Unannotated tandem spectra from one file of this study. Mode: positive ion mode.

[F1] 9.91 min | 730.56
569.47 100
713.44 99
671.33 76
714.42 72
509.40 57
590.68 54
673.39 35
715.56 32
672.29 31
687.38 29

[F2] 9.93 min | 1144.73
720.64 100
1031.72 49
721.63 36
1032.75 36
1033.75 28
990.61 13
1127.76 12
637.57 12
607.52 11
1126.73 11

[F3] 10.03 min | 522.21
503.39 100
504.40 75
320.19 48
520.65 38
505.36 27
477.55 24
298.46 22
270.43 21
407.42 20
453.02 20

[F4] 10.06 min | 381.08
219.08 100
362.26 61
363.27 50
371.16 48
344.13 18
323.38 15
338.66 14
372.17 14
305.35 13
335.43 12

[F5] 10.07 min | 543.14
525.34 100
524.46 73
381.30 56
526.29 32
347.30 30
523.52 22
533.71 15
499.36 15
397.44 14
507.44 13

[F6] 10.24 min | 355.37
337.35 100
274.25 95
346.37 92
250.22 84
273.44 75
311.30 65
338.33 63
265.37 62
336.31 55
267.27 54

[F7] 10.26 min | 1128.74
704.60 100
705.64 44
1017.79 41
1015.77 39
1016.78 31
1018.84 19
591.56 17
706.62 15
974.71 14
621.64 13

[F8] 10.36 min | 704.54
591.50 100
563.58 72
621.54 57
592.60 28
366.57 25
545.53 24
622.56 23
687.46 20
686.40 20
478.44 16

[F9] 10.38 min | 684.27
667.32 100
666.53 86
429.05 70
665.49 59
487.07 48
648.51 46
341.14 40
649.23 34
537.55 26
325.15 24

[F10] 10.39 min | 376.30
243.18 100
359.33 75
358.29 70
357.42 50
261.22 34
279.34 33
263.10 31
260.47 22
211.23 22
345.25 19

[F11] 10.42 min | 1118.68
720.62 100
1005.69 49
721.62 44
1006.71 33
722.64 17
1007.72 14
1101.71 12
990.78 11
637.65 11
1100.73 10

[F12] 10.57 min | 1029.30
969.39 100
970.37 57
867.34 49
868.48 22
705.32 20
849.49 18
984.40 18
1011.50 14
850.54 11
985.52 10

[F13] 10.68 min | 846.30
829.49 100
828.48 65
802.56 50
827.64 46
816.72 46
764.01 43
746.45 39
801.74 37
727.21 32
699.35 31

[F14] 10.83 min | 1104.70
704.73 100
989.74 61
990.75 23
705.66 23
591.60 12
1085.79 10
1084.76 10
974.82 9
943.84 9
621.74 9

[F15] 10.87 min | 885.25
840.45 100
841.56 65
586.46 23
528.35 16
865.58 11
712.58 10
842.57 10
866.49 9
572.18 8
756.55 8

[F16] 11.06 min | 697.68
678.40 100
679.44 68
680.44 32
525.33 31
652.50 26
660.52 19
638.34 19
583.61 17
632.38 17
581.32 16

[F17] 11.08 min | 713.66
669.53 100
694.50 30
695.44 30
670.59 23
571.60 20
696.59 17
668.49 15
527.56 14
598.61 9
550.09 8

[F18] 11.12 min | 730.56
686.55 100
589.59 90
711.59 80
712.58 70
527.22 45
687.57 27
721.40 26
713.59 22
609.51 22
685.59 22

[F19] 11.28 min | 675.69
377.41 100
659.53 67
338.44 58
658.55 49
515.38 47
339.54 46
395.50 39
434.22 30
425.22 27
596.33 24

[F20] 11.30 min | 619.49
600.36 100
601.36 89
602.50 42
575.55 27
583.52 27
503.45 25
559.50 21
490.34 19
574.48 16
582.46 14

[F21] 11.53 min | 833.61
509.29 100
671.33 93
672.36 29
815.60 27
816.62 27
510.33 22
814.53 22
347.29 20
751.23 19
661.56 18

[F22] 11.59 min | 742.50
699.52 100
601.57 34
725.54 30
724.46 20
723.57 19
659.63 17
698.73 15
545.51 13
708.03 13
387.33 12

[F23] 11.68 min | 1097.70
1079.57 100
1078.72 78
1025.57 60
553.39 52
430.14 46
797.59 41
734.52 39
666.12 39
1054.01 39
1080.70 36

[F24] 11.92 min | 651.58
377.39 100
633.49 65
395.52 32
351.50 22
359.43 12
369.43 11
632.57 9
634.50 6
331.53 5
378.41 5

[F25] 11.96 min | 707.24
564.62 100
592.45 72
622.58 51
688.36 48
689.50 42
687.45 38
593.42 23
623.57 22
607.45 21
543.45 19

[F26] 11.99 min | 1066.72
783.54 100
1048.65 66
1049.74 43
967.49 32
650.71 22
784.52 20
650.03 19
910.74 19
595.33 18
993.51 16

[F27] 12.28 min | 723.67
381.11 100
706.48 95
552.19 92
705.49 79
609.58 62
639.47 43
704.66 35
608.64 32
707.67 24
680.52 23

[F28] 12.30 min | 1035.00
920.68 100
844.47 36
1016.90 34
1017.83 27
607.40 25
921.61 23
1015.70 21
781.46 20
877.58 18
990.72 16

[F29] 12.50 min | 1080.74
797.54 100
967.65 46
1063.63 33
682.55 30
1062.73 29
595.50 15
726.43 13
949.69 13
664.63 13
684.37 12

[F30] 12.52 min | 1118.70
720.73 100
1005.70 57
1006.74 25
990.72 14
721.66 12
637.65 9
1101.75 9
1100.78 9
607.58 9
959.80 8

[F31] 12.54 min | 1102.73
704.58 100
989.75 75
990.73 35
705.61 24
974.67 19
591.55 16
621.63 13
1084.80 13
1085.78 13
943.72 12

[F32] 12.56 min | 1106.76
797.52 100
993.75 46
1088.80 37
682.65 34
1089.78 32
993.02 30
707.63 27
706.59 22
752.55 18
621.49 18

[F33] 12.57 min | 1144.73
720.65 100
1031.71 85
1032.75 40
721.60 28
990.68 17
1126.77 14
1127.76 14
1124.72 13
607.46 12
637.56 11

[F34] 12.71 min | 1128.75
704.63 100
1015.79 88
591.54 17
1110.85 16
969.78 15
1016.82 14
974.64 14
621.58 13
1111.83 10
902.71 9

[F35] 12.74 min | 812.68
793.38 100
794.56 43
729.63 40
768.56 37
767.46 33
740.36 31
681.51 27
749.97 27
795.38 25
754.24 24

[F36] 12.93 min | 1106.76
798.50 100
797.56 75
1090.64 65
994.68 60
1089.68 46
683.57 32
993.84 26
682.54 23
976.60 21
753.52 19

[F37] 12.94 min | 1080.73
798.55 100
968.78 55
797.56 51
1064.72 48
1063.81 48
799.59 26
683.59 26
682.79 23
727.48 18
950.55 17

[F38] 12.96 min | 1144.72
720.65 100
721.62 37
1033.81 36
1031.72 35
1032.78 29
990.73 14
722.63 12
637.59 11
1127.75 10
607.50 10

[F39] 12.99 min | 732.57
590.66 100
714.57 63
671.47 57
569.42 47
713.51 43
591.61 36
687.60 23
389.51 17
715.36 16
570.35 16

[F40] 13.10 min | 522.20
503.36 100
504.45 62
320.34 31
359.32 28
505.52 22
406.38 20
407.41 20
487.19 18
477.51 16
512.09 16

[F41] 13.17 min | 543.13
524.47 100
525.37 93
381.18 59
523.49 34
498.53 26
427.21 26
526.40 26
347.27 19
481.38 17
499.33 17

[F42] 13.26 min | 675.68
656.35 100
657.42 89
658.46 53
560.42 29
629.24 29
559.53 27
467.13 25
630.41 24
509.68 22
632.47 22

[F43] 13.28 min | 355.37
273.28 100
337.30 43
345.43 42
264.12 33
336.28 32
298.13 25
338.35 25
192.09 17
274.29 16
264.99 15

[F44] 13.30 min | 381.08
219.17 100
363.28 59
362.22 25
371.25 24
323.41 11
344.25 9
349.94 9
365.18 7
156.12 6
321.25 6

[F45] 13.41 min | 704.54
591.51 100
621.56 64
592.58 37
563.60 31
545.54 21
622.60 20
478.35 15
685.47 10
687.48 10
686.44 9

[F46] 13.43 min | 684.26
665.59 100
664.69 63
666.53 59
667.53 25
639.52 15
674.43 13
552.39 13
654.37 13
554.56 13
571.63 11

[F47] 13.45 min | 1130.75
704.76 100
1017.77 30
1015.81 28
705.69 27
1016.80 25
591.65 13
706.64 11
974.71 11
621.70 11
1112.82 9

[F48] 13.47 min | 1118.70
720.78 100
1005.75 39
721.66 31
1006.75 27
722.66 11
1007.73 11
990.66 10
1101.77 9
637.69 8
1100.77 7

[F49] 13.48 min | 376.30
243.17 100
358.35 76
359.35 53
261.24 40
357.34 36
197.23 31
367.16 21
279.50 20
263.23 20
333.37 19

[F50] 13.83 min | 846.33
827.60 100
763.59 92
830.35 77
809.41 73
801.31 59
829.58 51
689.40 49
600.75 41
719.24 40
656.42 36

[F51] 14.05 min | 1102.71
705.63 100
990.80 74
704.58 74
706.55 38
989.83 28
991.73 26
975.67 20
1085.85 18
944.72 15
1086.81 12

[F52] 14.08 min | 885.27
840.52 100
841.51 33
528.36 23
586.35 16
529.37 5
798.44 5
587.42 4
572.43 3
866.63 2
867.62 2

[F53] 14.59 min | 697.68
679.46 100
678.50 76
680.39 39
581.48 29
681.58 24
576.81 23
582.40 21
653.62 20
652.31 17
651.33 17

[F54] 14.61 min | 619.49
600.43 100
601.37 64
574.16 26
503.42 25
602.47 19
472.37 18
575.46 17
490.48 14
473.36 13
558.77 12

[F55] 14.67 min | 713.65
669.43 100
695.40 38
694.44 27
571.67 19
696.48 12
670.50 11
592.37 10
598.46 10
584.31 9
597.51 8

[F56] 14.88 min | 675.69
377.54 100
659.56 93
339.57 46
395.43 45
338.49 38
658.51 32
359.48 23
515.42 21
596.45 16
632.32 14

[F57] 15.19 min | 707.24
564.65 100
592.56 56
622.65 44
543.27 39
687.60 39
688.41 37
593.55 31
623.59 30
591.49 30
689.39 29

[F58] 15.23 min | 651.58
377.43 100
633.54 59
395.40 36
351.48 25
359.43 16
632.56 12
378.59 5
335.53 4
369.54 4
634.53 4

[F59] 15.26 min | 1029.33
969.44 100
867.32 52
970.45 47
705.31 13
868.44 11
849.45 11
1011.42 11
909.43 9
984.48 8
1010.82 7

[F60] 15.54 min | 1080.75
797.51 100
967.67 39
1063.65 33
682.52 32
1062.65 29
726.56 19
780.61 15
595.49 14
664.60 13
949.53 12

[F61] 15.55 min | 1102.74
704.59 100
989.69 61
990.77 32
705.61 30
591.43 16
621.53 14
974.83 12
1085.83 11
943.73 10
1084.74 10

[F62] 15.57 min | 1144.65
720.56 100
1031.72 60
1032.73 34
721.65 22
990.59 13
985.67 12
1127.73 10
637.67 8
918.63 8
1126.75 7

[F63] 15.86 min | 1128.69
704.59 100
1015.70 98
1016.73 29
705.55 23
591.52 19
974.68 18
1110.85 17
969.76 16
1111.81 14
621.60 14

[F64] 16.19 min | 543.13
524.44 100
526.44 67
525.52 66
523.50 63
381.31 56
413.47 33
499.17 28
415.63 24
429.49 24
342.34 24

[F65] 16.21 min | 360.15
341.31 100
284.37 51
342.36 40
246.36 18
350.35 17
262.30 14
313.30 12
212.33 12
331.37 11
323.34 10

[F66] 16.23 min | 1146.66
720.98 100
721.83 52
1032.79 49
1033.74 44
1031.86 40
990.76 14
637.85 13
1127.77 12
1128.76 12
722.80 12

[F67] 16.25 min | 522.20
504.33 100
503.36 66
478.36 38
505.44 29
477.44 26
320.21 25
513.17 25
512.06 24
365.31 21
406.51 19

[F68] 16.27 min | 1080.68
797.59 100
1063.65 67
798.58 63
1062.68 45
968.66 34
682.60 34
967.72 32
1064.63 27
683.60 21
726.45 19

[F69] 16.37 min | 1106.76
797.58 100
798.58 93
1090.67 60
994.73 58
1089.77 50
993.84 39
682.61 35
1088.86 30
683.54 28
976.68 18

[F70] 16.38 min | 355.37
287.10 100
337.37 97
336.43 68
267.17 47
309.31 32
311.43 32
312.27 24
191.83 22
338.41 22
298.43 19

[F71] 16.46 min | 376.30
243.38 100
358.34 80
307.07 72
357.35 69
359.37 44
260.27 43
329.19 35
242.76 27
279.37 24
261.25 23

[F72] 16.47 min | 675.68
657.43 100
656.52 92
658.42 45
628.84 39
630.56 36
539.15 25
560.53 24
606.78 24
559.39 24
631.52 20

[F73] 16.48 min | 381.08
219.21 100
362.30 37
363.37 35
371.56 14
313.20 11
245.12 11
334.13 8
283.40 8
364.41 7
305.25 7

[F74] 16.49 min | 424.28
237.19 100
365.25 52
266.22 38
405.25 22
265.20 20
406.29 16
414.66 14
282.27 13
310.30 12
407.30 12

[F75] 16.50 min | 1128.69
704.64 100
1015.73 41
705.61 37
1017.73 27
1016.76 24
591.60 14
621.69 13
974.76 11
1111.80 9
706.62 8

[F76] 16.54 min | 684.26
665.47 100
664.61 68
666.43 66
667.33 31
639.44 30
551.59 25
571.58 24
647.48 23
637.47 23
601.55 22

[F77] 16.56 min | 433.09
365.27 100
387.21 62
207.12 36
327.01 9
415.31 8
414.31 5
267.17 4

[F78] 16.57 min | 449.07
393.32 100
403.07 75
381.21 54
223.05 43
384.40 17
365.20 13
431.29 11
430.31 11
313.37 6
399.84 5

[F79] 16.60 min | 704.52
563.75 100
591.51 16
621.58 15
563.14 9
685.41 8
687.44 8
592.51 8
366.39 7
686.40 6
543.39 6

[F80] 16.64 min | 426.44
381.29 100
238.20 90
407.27 84
365.14 80
237.17 76
409.23 75
408.28 74
345.23 70
367.22 70
417.55 64

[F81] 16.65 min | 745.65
603.63 100
727.51 28
403.36 25
604.66 24
726.47 20
728.46 17
701.42 15
527.29 14
365.39 8
699.00 7

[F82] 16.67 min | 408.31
213.24 100
390.27 96
389.37 62
308.28 47
351.40 43
385.21 42
310.31 39
385.84 38
362.59 36
250.31 34

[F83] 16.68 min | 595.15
527.23 100
577.43 40
576.41 35
549.17 34
550.41 30
578.41 15
551.40 14
482.50 11
429.25 10
510.29 8

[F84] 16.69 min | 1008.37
893.68 100
894.65 58
988.63 23
608.49 23
607.51 21
892.82 21
609.64 21
990.59 19
989.79 19
878.57 17

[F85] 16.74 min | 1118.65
720.72 100
1005.71 37
721.65 27
1006.73 22
990.66 10
722.62 10
1007.71 9
1101.79 8
637.67 8
1100.76 7

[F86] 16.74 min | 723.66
609.53 100
639.54 99
705.45 85
704.32 53
610.58 39
706.46 34
640.60 28
552.30 25
608.45 22
678.32 21

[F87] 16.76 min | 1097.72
1078.73 100
1079.70 31
1059.39 19
1025.34 18
983.65 18
1080.75 17
553.52 15
772.71 15
1062.82 14
936.77 14

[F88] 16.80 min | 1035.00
920.51 100
947.10 40
921.52 38
743.87 34
527.24 33
705.49 27
903.69 26
592.76 26
945.69 25
614.44 24

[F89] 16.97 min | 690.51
549.69 100
527.31 42
509.31 31
629.25 26
347.24 17
528.42 12
365.36 10
671.31 6
510.32 6
529.48 4

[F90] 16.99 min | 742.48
601.59 100
699.52 81
698.82 21
725.52 17
724.73 17
563.61 14
700.88 12
512.57 10
363.12 9
477.21 8

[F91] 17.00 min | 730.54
590.66 100
591.64 40
560.38 15
563.66 7
561.33 7
589.53 5
500.83 3
671.23 3
697.68 2
324.36 2

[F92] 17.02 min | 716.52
697.35 100
698.41 78
575.73 56
672.65 28
603.57 23
671.47 23
699.41 21
602.94 17
595.23 15
674.98 14

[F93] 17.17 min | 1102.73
704.93 100
989.94 91
990.80 26
974.76 19
705.83 19
591.73 17
1084.75 16
1085.77 14
621.83 14
943.87 13

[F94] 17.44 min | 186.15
169.26 100
167.19 100
168.26 71
157.14 64
139.18 37
70.08 24
125.13 21
149.11 19
158.20 17
84.20 15

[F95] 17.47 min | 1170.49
1150.73 100
1080.65 64
1151.78 53
1081.66 36
569.37 29
1152.76 26
778.51 22
570.38 13
742.59 13
824.59 13

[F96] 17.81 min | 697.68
679.47 100
678.61 49
629.42 46
613.29 45
677.97 39
628.57 37
653.49 30
673.57 28
651.07 28
666.40 24

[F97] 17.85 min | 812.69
794.65 100
768.43 81
793.42 59
560.04 53
795.56 47
765.37 44
766.15 38
729.61 37
752.73 37
769.51 35

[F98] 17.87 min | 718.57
699.47 100
700.45 65
671.08 49
576.51 42
673.29 38
701.40 28
648.63 26
647.51 25
672.14 25
651.23 25

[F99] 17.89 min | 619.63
601.49 100
551.09 76
600.45 64
559.34 43
595.91 38
574.28 36
535.17 36
602.43 34
560.33 29
503.30 27

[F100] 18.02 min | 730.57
589.73 100
686.55 89
617.63 69
712.55 55
685.72 48
711.49 43
687.51 34
616.73 29
527.41 26
702.68 23

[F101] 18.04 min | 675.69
377.49 100
659.59 36
395.48 34
359.36 25
660.59 19
378.41 15
658.98 11
434.19 10
563.50 10
658.13 7

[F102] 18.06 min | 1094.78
784.58 100
994.67 77
981.66 75
1075.67 74
783.59 72
1076.65 71
980.74 57
682.68 56
811.51 43
1077.67 37

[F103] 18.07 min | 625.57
351.50 100
607.46 51
369.42 31
606.49 18
350.66 13
333.45 12
352.52 9
368.71 6
349.36 5
305.37 5

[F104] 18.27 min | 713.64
669.53 100
670.56 34
695.44 21
571.59 18
694.38 16
696.47 13
576.80 13
667.05 13
644.82 12
666.06 12

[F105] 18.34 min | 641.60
622.43 100
623.40 85
573.10 71
595.18 51
596.42 48
528.34 39
572.33 37
631.69 37
525.39 34
624.43 31

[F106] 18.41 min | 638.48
619.37 100
620.52 68
571.11 46
593.12 39
591.01 39
594.16 38
569.08 37
570.13 36
553.36 28
607.46 27

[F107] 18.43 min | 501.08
429.39 100
298.19 63
482.34 58
483.29 48
226.28 20
411.40 19
454.04 19
385.30 18
432.11 17
433.11 16

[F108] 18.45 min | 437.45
414.50 100
369.03 23
419.31 14
364.68 13
415.48 8
418.30 8
391.19 7
301.19 7
420.46 7
390.32 6

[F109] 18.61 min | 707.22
564.65 100
365.13 26
565.67 24
563.73 14
660.19 9
683.10 9
688.52 8
661.16 8
638.95 5
689.42 5

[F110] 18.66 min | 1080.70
797.60 100
1062.61 53
967.73 45
1063.67 34
682.54 33
595.42 22
708.49 16
949.74 16
684.58 14
664.72 13

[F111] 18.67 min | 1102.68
704.61 100
989.74 62
990.78 28
705.61 21
591.53 15
974.70 14
1084.83 13
621.60 12
943.76 9
1085.84 9

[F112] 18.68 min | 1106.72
992.76 100
706.62 88
707.60 70
705.59 55
991.76 33
1088.70 27
1087.75 25
977.66 19
993.80 15
704.54 14

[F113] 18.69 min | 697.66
681.38 100
680.41 80
652.46 56
653.25 50
630.62 48
654.44 41
682.31 29
585.38 27
631.32 27
561.93 26

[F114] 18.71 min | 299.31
271.18 100
211.10 69
281.29 68
225.20 23
280.22 17
255.31 14
209.16 13
282.26 9
179.07 8
252.36 8

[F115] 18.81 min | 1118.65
720.54 100
1005.74 80
1005.06 27
990.73 21
1100.74 20
704.64 15
1003.76 14
690.57 13
959.69 12
607.44 12

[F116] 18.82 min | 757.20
711.07 100
739.48 81
738.47 70
688.98 64
615.67 64
713.53 37
688.03 36
709.87 35
620.93 28
712.55 25

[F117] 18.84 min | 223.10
177.19 100
176.17 16
205.23 13
213.63 7
204.44 7
201.84 6
207.17 6
214.36 4
206.19 4
149.15 3

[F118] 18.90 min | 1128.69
704.62 100
1015.71 75
1016.75 17
591.53 16
621.65 14
969.79 13
1110.77 12
974.70 11
819.60 9
902.66 9

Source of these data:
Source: Pseudomonas
MS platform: LTQ FT
Preparation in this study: Bacterial colonies on agar sampled directly by nanospray desorption electrospray ionisation (nanoDESI) MS/MS on an LTQ FT instrument.
Material: bacterial colony
Method: nanoDESI LTQ FT
Title: MS/MS networking guided analysis of molecule and gene cluster families - Figure 1
Repository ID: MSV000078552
